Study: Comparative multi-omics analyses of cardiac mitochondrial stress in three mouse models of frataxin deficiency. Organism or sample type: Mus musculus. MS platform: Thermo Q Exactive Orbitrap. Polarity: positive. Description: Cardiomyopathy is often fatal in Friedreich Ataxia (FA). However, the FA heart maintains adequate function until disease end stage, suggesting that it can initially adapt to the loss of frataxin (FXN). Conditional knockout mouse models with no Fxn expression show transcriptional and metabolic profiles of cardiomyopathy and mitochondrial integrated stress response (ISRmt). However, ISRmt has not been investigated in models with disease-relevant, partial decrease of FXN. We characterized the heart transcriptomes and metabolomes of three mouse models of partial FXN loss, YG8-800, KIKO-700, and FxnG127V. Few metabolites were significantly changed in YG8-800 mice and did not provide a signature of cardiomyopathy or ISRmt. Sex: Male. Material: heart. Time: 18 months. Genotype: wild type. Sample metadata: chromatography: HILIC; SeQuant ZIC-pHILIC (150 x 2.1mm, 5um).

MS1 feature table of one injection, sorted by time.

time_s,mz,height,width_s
163,210.170,3.1e4,16
164,124.076,1.9e5,12
164,496.273,1.4e5,14
164,244.227,4.7e4,18
164,482.294,4.4e4,16
165,204.105,2.5e5,8
165,206.102,1.1e5,9
165,330.212,8.3e4,12
165,232.985,7.2e4,8
165,388.306,6.6e4,22
165,274.012,6.0e4,9
165,313.185,5.9e4,10
165,141.102,5.2e4,13
165,185.128,4.6e4,14
165,335.167,4.5e4,9
165,522.286,4.4e4,16
165,260.132,3.4e4,10
165,515.287,3.3e4,13
167,316.248,3.1e5,16
167,517.331,2.9e5,17
167,221.111,1.5e5,21
167,386.290,9.6e4,22
167,464.283,8.5e4,16
167,328.248,5.4e4,18
167,220.118,5.2e4,25
167,305.127,4.2e4,5
167,596.356,4.0e4,23
167,358.243,3.7e4,6
167,174.113,3.3e4,56
167,118.065,3.3e4,123
167,638.330,3.1e4,14
167,256.300,3.0e4,14
168,138.091,3.6e5,10
168,292.263,1.6e5,21
168,172.097,1.1e5,10
168,384.274,5.9e4,22
168,182.093,4.2e4,17
168,147.076,4.2e4,76
168,178.090,3.7e4,7
169,239.079,3.5e5,8
169,198.053,3.4e5,8
169,216.123,5.8e4,12
169,254.115,3.8e4,7
170,262.111,1.4e5,9
170,169.076,9.1e4,13
170,314.232,8.8e4,16
170,500.305,6.6e4,17
170,148.993,5.5e4,26
172,189.073,2.5e5,8
172,176.128,1.4e5,9
172,107.967,8.1e4,26
172,255.065,6.8e4,12
172,183.149,4.1e4,13
172,179.118,3.5e4,10
172,74.071,3.1e4,23
172,108.081,3.1e4,22
173,238.111,3.1e5,8
173,132.011,9.9e4,10
173,291.141,5.9e4,8
173,314.217,4.9e4,5
173,168.113,3.4e4,15
173,227.175,3.3e4,9
174,83.062,9.5e4,9
174,302.233,6.2e4,12
174,178.086,3.3e4,18
176,146.081,3.5e5,9
176,130.086,2.6e5,9
176,218.102,1.3e5,12
176,269.159,7.8e4,8
176,356.243,7.1e4,13
176,244.263,6.3e4,23
176,286.186,5.0e4,6
176,272.295,4.5e4,27
176,200.092,4.2e4,12
177,100.076,4.3e5,6
177,196.154,2.4e5,6
177,360.274,2.3e5,8
177,358.259,1.9e5,8
177,289.248,1.5e5,6
177,266.174,9.1e4,18
177,302.244,8.8e4,6
177,111.092,7.0e4,53
177,302.215,5.0e4,9
177,580.351,4.0e4,8
177,232.191,3.8e4,6
177,376.223,3.8e4,6
178,515.315,4.4e5,6
178,131.082,3.4e5,72
178,173.078,3.2e5,6
178,497.305,3.0e5,6
178,190.180,2.1e5,10
178,300.200,1.5e5,6
178,192.087,1.4e5,6
178,496.273,1.2e5,6
178,234.116,1.2e5,5
178,561.357,1.1e5,8
178,303.174,9.7e4,5
178,258.116,8.6e4,5
178,198.185,8.3e4,6
178,536.266,8.2e4,9
178,332.072,8.1e4,4
178,402.285,7.8e4,6
178,298.201,7.2e4,8
178,300.217,6.8e4,8
178,328.233,5.9e4,5
178,252.159,5.6e4,6
178,196.097,5.5e4,9
178,169.134,4.7e4,12
178,204.123,4.5e4,35
178,291.155,4.2e4,8
178,89.060,3.6e4,5
178,203.103,3.3e4,6
178,346.259,3.2e4,6
178,310.115,3.1e4,9
179,286.201,2.9e5,6
179,462.267,2.2e5,8
179,264.232,2.1e5,14
179,161.092,2.0e5,6
179,342.239,1.3e5,8
179,267.127,9.7e4,9
179,281.150,6.7e4,4
179,265.139,5.9e4,6
179,274.111,5.9e4,5
179,424.306,5.7e4,8
179,125.090,5.6e4,12
179,256.100,4.9e4,5
179,400.269,4.4e4,6
179,304.158,4.1e4,5
179,202.107,4.0e4,58
179,222.149,3.0e4,6
181,330.227,4.3e5,8
181,332.243,3.2e5,8
181,248.164,7.2e4,10
181,274.184,7.0e4,9
181,284.197,5.5e4,6
181,490.286,5.3e4,6
181,230.175,4.9e4,8
181,555.310,4.5e4,8
181,323.225,4.2e4,6
181,206.140,3.9e4,13
181,132.077,3.3e4,56
181,328.212,3.0e4,8
182,155.118,1.1e5,22
182,190.107,7.6e4,46
182,183.113,4.4e4,31
182,157.097,4.3e4,123
182,284.186,3.7e4,9
183,560.263,1.8e5,21
183,224.095,3.3e4,9
185,168.077,7.8e4,23
186,374.254,3.8e4,17
187,162.112,1.1e5,20
187,272.185,4.6e4,26
188,234.149,4.0e4,18
194,158.190,3.3e4,77
195,124.052,3.4e4,7
196,153.077,3.6e4,175
198,114.062,3.8e4,24
200,119.060,5.6e4,46
202,338.051,2.6e5,39
202,124.052,8.4e4,14
202,87.092,4.3e4,159
203,268.998,1.9e5,8
203,273.167,8.5e4,34
203,211.119,7.1e4,33
203,206.190,6.2e4,42
203,250.216,4.9e4,44
203,351.001,4.6e4,49
203,284.972,4.3e4,10
203,205.097,3.7e4,39
203,217.105,3.0e4,55
204,416.373,5.1e4,144
204,196.993,3.8e4,95
204,360.033,3.4e4,33
206,146.060,4.1e4,55
209,123.059,6.8e4,21
209,123.049,3.5e4,29
211,136.048,1.1e5,62
211,114.070,4.3e4,171
211,215.125,3.6e4,86
212,220.170,4.1e4,41
213,164.082,9.0e4,29
213,124.052,8.4e4,5
213,136.039,4.0e4,43
213,151.050,3.1e4,136
217,170.092,5.1e4,34
219,168.102,4.6e4,32
219,195.116,3.9e4,17
219,280.227,3.6e4,46
220,177.066,1.5e5,26
220,192.175,1.1e5,26
220,202.180,8.8e4,32
220,236.201,3.4e4,34
221,154.050,1.7e5,28
221,172.040,8.0e4,25
221,220.064,6.1e4,34
221,114.062,4.1e4,24
221,328.223,3.5e4,62
221,133.076,3.3e4,72
223,175.048,9.7e4,25
